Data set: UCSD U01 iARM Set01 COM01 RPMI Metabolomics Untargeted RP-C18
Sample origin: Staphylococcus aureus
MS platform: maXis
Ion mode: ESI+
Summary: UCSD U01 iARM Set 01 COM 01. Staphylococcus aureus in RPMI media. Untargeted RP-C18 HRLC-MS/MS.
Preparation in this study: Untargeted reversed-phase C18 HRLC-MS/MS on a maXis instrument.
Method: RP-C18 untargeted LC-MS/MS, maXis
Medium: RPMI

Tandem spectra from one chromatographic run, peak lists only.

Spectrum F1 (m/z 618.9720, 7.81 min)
Product m/z       I [%]
   289.9487           6
   291.9442           3
   331.9586           9
   351.9677           4
   353.9609           6
   391.9781           4
   393.9761          19
   395.9711           3
   413.9832          11
   415.9782          14
   455.9928          16
   457.9851           4
   476.0001          22
   477.9947          33
   540.0121         100
   541.0143           8
   558.0235          31

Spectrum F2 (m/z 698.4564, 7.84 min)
Product m/z       I [%]
    87.0502          12
   203.1394           3
   355.0750           5
   675.4555           4
   675.9650           3
   698.4576         100

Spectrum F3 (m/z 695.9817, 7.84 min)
Product m/z       I [%]
    81.0390          31
    87.0513         100
   175.1373          22
   203.1336          56
   261.1797          22
   417.2410          19
   675.4497          27
   675.9613          27
   693.4717          23

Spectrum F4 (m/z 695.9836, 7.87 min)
Product m/z       I [%]
    87.0506         100
   203.1325          44
   417.2611          25
   475.2927          25
   533.3469          30
   591.3754          29
   675.4409          37
   675.9504          25
   693.4757          22

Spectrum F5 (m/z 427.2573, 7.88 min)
Product m/z       I [%]
   164.9917          25
   179.0059          43
   180.9860          31
   183.0007          18
   195.0003          60
   196.9822          17
   197.0173          94
   198.0172          23
   198.9956          62
   210.9979          25
   213.0118          91
   214.0135          15
   214.9929          59
   217.0051          24
   229.0071          84
   230.0071          18
   233.0019          30
   247.0176          41
   265.0799          40
   281.0744          39
   297.0701          18
   427.2585         100

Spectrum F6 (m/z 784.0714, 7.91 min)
Product m/z       I [%]
   115.0801          53
   117.0955          89
   175.1373         100
   176.1430          29
   186.1306          38
   215.1518          53
   233.1807          39
   244.1771          34

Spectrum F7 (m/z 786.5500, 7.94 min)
Product m/z       I [%]
    81.0357           2
   115.0819           2
   117.0968          12
   175.1388           8
   176.1414           2
   186.1302           5
   215.1515           1
   233.1826           5
   244.1687           2
   273.1915           1
   291.2249           3
   313.1989           1
   389.2610           1
   429.2881           1
   487.3265           2
   563.3873           1
   737.5038           2
   786.5469         100

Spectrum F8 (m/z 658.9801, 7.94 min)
Product m/z       I [%]
   115.0789          23
   117.0966          20
   157.1296         100
   215.1719          25
   487.3271          22

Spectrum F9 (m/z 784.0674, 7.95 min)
Product m/z       I [%]
   117.0972         100
   118.0997          11
   175.1373          62
   186.1291          17
   215.1504          15
   233.1816          30
   244.1727          19
   291.2265          15
   389.2534          12
   447.2910           8
   505.3375          10
   679.4431           9

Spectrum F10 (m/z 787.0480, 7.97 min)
Product m/z       I [%]
    81.0376           2
   101.1040           1
   117.0973           9
   157.1071           1
   175.1379           9
   186.1284           3
   215.1510           2
   233.1802           6
   244.1703           2
   255.1635           1
   284.8232           2
   291.2236           2
   313.2066           2
   331.2109           2
   389.2623           2
   429.2856           2
   447.2914           1
   563.3820           2
   679.4715           1
   785.5401           9
   787.0501         100

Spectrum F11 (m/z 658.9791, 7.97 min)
Product m/z       I [%]
    87.0500          41
    99.0874          46
   117.0975          34
   157.1267         100
   175.1396          29
   233.1798          30
   245.1199          30

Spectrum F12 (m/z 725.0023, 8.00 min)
Product m/z       I [%]
    87.0498         100
   200.1262          33
   203.1331          32
   704.9760          47
   722.4835          49

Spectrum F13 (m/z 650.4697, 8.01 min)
Product m/z       I [%]
    99.0852           5
   115.0816           6
   157.1266           7
   189.1700           6
   291.1161           7
   347.1848          13
   441.2907          10
   442.3010           5
   646.9342          13
   647.3423           5
   647.4636         100
   648.4657          47

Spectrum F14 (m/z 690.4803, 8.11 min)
Product m/z       I [%]
    99.0875           3
   157.1252           7
   190.9089           4
   215.1728           4
   686.8106          13
   687.1494          13
   687.4799          21
   687.8162           7
   690.4795         100

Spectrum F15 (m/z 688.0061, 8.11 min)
Product m/z       I [%]
    99.0860          44
   157.1276          93
   175.1384          56
   190.9098          34
   215.1684          60
   355.0805          70
   356.0776          36
   359.0343          60
   686.4661         100

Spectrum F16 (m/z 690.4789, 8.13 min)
Product m/z       I [%]
   115.0790           2
   157.1286          10
   190.9101           4
   686.8085           8
   687.1453          15
   687.4789          14
   687.8027           2
   688.4897           3
   690.4798         100

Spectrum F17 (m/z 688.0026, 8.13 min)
Product m/z       I [%]
    99.0863          31
   117.0977          22
   157.1294         100
   233.1807          21
   371.2501          30
   669.4457          25

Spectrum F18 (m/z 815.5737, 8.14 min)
Product m/z       I [%]
   117.0958           8
   175.1399           9
   176.1400           2
   186.1295           4
   215.1519           2
   233.1791           6
   244.1705           3
   291.2242           2
   389.2514           2
   737.5075           1
   815.5686         100

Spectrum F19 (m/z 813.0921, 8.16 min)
Product m/z       I [%]
   117.0965          80
   157.1294          14
   175.1396         100
   186.1307          17
   215.1501          29
   233.1817          31
   291.2205          19
   313.2037          16
   371.2530          15
   389.2598          19
   429.2950          20
   447.3029          13
   795.5454          16

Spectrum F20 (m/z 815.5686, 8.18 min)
Product m/z       I [%]
   117.0971          10
   175.1405           6
   176.1449           1
   186.1291           4
   215.1488           3
   233.1799           4
   255.1661           2
   371.2396           2
   389.2592           2
   505.3266           1
   563.3970           2
   679.4693           2
   795.5410           2
   813.5988           2
   815.5701         100

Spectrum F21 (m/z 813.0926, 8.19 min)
Product m/z       I [%]
   115.0769          13
   117.0961         100
   175.1401          57
   186.1280          17
   215.1513          15
   233.1794          56
   273.1872          14
   331.2201          12
   389.2600          17
   621.4225          12
   727.4816          14

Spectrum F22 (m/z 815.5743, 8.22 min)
Product m/z       I [%]
   115.0808           2
   117.0988           5
   175.1375           6
   186.1304           5
   215.1501           4
   389.2575           3
   429.2896           3
   621.4233           3
   815.5698         100

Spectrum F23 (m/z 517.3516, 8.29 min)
Product m/z       I [%]
   190.9100           4
   251.0499          35
   252.0569           4
   299.0645           4
   307.0572           6
   307.1135          65
   308.1194          11
   363.1776         100
   364.1801          22
   419.2405          21
   420.2412           4
   469.3307           5
   515.3593          33

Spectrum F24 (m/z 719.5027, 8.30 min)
Product m/z       I [%]
   157.1277           6
   487.3268           3
   551.3339           6
   719.4991         100

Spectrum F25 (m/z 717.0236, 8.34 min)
Product m/z       I [%]
    99.0822          35
   117.0989          49
   157.1275         100
   551.3331          39

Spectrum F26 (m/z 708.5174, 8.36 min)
Product m/z       I [%]
   157.1275          11
   356.0742           6
   439.2132           5
   495.2719          68
   496.2809          20
   551.2745           9
   551.3334          86
   552.3372          34
   553.3412           7
   607.3930         100
   608.3998          35
   609.4045           6
   663.3757           5
   663.4605          76
   664.4634          50
   665.4692           5
   704.9750          31
   705.4746          21
   705.9753          10
   706.1569          27
   706.4909          42
   706.8189          17

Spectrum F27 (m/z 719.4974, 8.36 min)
Product m/z       I [%]
   117.0957           4
   157.1263           7
   439.2054          14
   495.2714          23
   496.2754           6
   551.2704           5
   551.3334          34
   552.3362          10
   607.3962          40
   608.3957          11
   663.4606          13
   664.4617          11
   719.4976         100

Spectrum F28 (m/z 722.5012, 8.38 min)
Product m/z       I [%]
   439.2122           5
   495.2715          35
   496.2723          12
   497.2796           3
   551.3330          42
   552.3394          22
   607.3965          43
   608.3994          16
   663.4586          30
   664.4651          14
   685.4409         100
   686.4416          17
   719.4971          39
   720.0038          48
   720.5026          20

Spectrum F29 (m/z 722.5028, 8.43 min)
Product m/z       I [%]
   439.2073           4
   495.2689          37
   496.2725          11
   551.3319          46
   552.3364          23
   607.3962          49
   608.3958          18
   609.4000           6
   663.4544          35
   664.4605          20
   685.4410         100
   686.4402          18
   719.4980          11
   719.9950           9
   720.4962           8

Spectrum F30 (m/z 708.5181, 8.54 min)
Product m/z       I [%]
   190.9097           8
   439.2027          13
   440.2054           6
   495.2693          65
   496.2725          24
   551.3320          84
   552.3357          26
   553.3377           7
   607.3953          72
   608.4033          34
   609.4077           8
   663.4604          60
   664.4612          29
   665.4738           6
   704.9796          10
   705.4526           9
   705.8232           8
   706.1585          82
   706.4092           5
   706.4877         100
   706.8217          75

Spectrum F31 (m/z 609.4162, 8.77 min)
Product m/z       I [%]
   175.1394           4
   609.4173         100

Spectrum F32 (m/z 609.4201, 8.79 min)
Product m/z       I [%]
   175.1402           4
   609.4182         100

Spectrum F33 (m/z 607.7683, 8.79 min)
Product m/z       I [%]
   117.0974          59
   175.1339          43
   186.1295          40
   233.1773          53
   371.2463          40
   604.4123          51
   605.4325         100

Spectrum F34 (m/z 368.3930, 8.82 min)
Product m/z       I [%]
   130.1469           3
   130.1651          12
   183.1911           3
   312.3293          11
   313.3319           6
   368.3940         100

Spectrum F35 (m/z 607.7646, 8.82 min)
Product m/z       I [%]
   117.0963          81
   175.1372          56
   190.9083          58
   604.4116          76
   605.4208         100

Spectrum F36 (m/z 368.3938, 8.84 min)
Product m/z       I [%]
   130.1655          15
   256.2690           7
   312.3302          19
   313.3354           3
   314.3387           2
   368.3938         100

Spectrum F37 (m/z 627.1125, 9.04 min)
Product m/z       I [%]
   117.0964          25
   175.1369          11
   299.0700          22
   355.0730          45
   359.0318          13
   371.0963          10
   496.3402          11
   623.0369          11
   623.9838          12
   624.0388         100

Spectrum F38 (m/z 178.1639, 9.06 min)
Product m/z       I [%]
   134.1016           8
   148.1188          17
   149.1256         100
   178.1638          48

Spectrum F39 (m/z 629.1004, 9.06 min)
Product m/z       I [%]
   117.0963           9
   175.1383           6
   186.1289           4
   223.0631           4
   233.1821           5
   285.0128           4
   299.0599           3
   314.2119           2
   355.0729           8
   356.0782           4
   371.2444           5
   389.2543           3
   629.1000         100

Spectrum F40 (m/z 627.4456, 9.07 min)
Product m/z       I [%]
    73.0559          17
   117.0954          35
   175.1383          18
   233.1810          15
   297.0886          15
   299.0628          24
   313.2009          19
   355.0729          53
   356.0729          22
   359.0337          29
   624.0336         100
   625.2961          16

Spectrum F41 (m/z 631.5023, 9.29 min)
Product m/z       I [%]
   158.9692           6
   281.0554           6
   285.0131           9
   299.0674           7
   355.0789          12
   356.0739           6
   357.0734           6
   418.2556          15
   474.3192          99
   475.3225          22
   476.3167           7
   530.3808          76
   531.3851          40
   532.3845           9
   586.4416          81
   587.4475          30
   588.4420           7
   628.7650          88
   628.9915           6
   629.0983         100
   629.4333          60
   629.7667          28

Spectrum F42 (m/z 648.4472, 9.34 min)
Product m/z       I [%]
   117.1009           4
   175.1372           5
   186.1319           3
   233.1806           7
   244.1665           3
   313.2007           3
   389.2545           4
   608.4253          12
   646.4294           6
   646.9285           3
   648.4458         100

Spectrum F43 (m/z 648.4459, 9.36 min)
Product m/z       I [%]
   117.0953           9
   175.1364           8
   255.1624           3
   313.2018           3
   389.2531           4
   608.4222           7
   609.4287           3
   645.6689           4
   646.4320           4
   646.9388           3
   648.4449         100

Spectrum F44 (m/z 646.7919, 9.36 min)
Product m/z       I [%]
   117.0964         100
   175.1383          75
   186.1294          61
   608.4214          71

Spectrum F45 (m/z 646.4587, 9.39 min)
Product m/z       I [%]
   117.0958          73
   175.1382         100
   233.1800          39
   255.1599          47
   380.2467          32
   389.2577          53
   447.2988          31
   608.4241          42

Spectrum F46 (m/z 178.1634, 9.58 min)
Product m/z       I [%]
   121.0932           3
   134.1004           8
   135.1098           6
   148.1158          12
   149.1246         100
   150.1295          11
   178.1632          47

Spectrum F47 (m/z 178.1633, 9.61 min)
Product m/z       I [%]
   121.0925           5
   134.1016          12
   135.1077           6
   148.1171          21
   149.1244         100
   150.1304           6
   162.1312           3
   178.1635          52

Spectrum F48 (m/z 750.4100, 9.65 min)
Product m/z       I [%]
   216.9277           7
   226.9534           7
   709.3826         100
   710.3829          47
   711.3771          50
   712.3838          16
   713.3878           4

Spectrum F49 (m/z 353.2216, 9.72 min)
Product m/z       I [%]
    90.9788           5
   124.0935          14
   125.0929           4
   148.0922          50
   149.0927           6
   189.1184           4
   230.1438         100
   231.1469          18
   254.1446           6

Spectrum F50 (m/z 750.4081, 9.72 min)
Product m/z       I [%]
   709.3809         100
   710.3832          48
   711.3815          52
   712.3820          17

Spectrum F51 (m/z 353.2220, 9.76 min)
Product m/z       I [%]
    83.0661           6
   124.0924          24
   148.0920          52
   149.0917           5
   230.1431         100
   231.1479          11
   254.1466           6
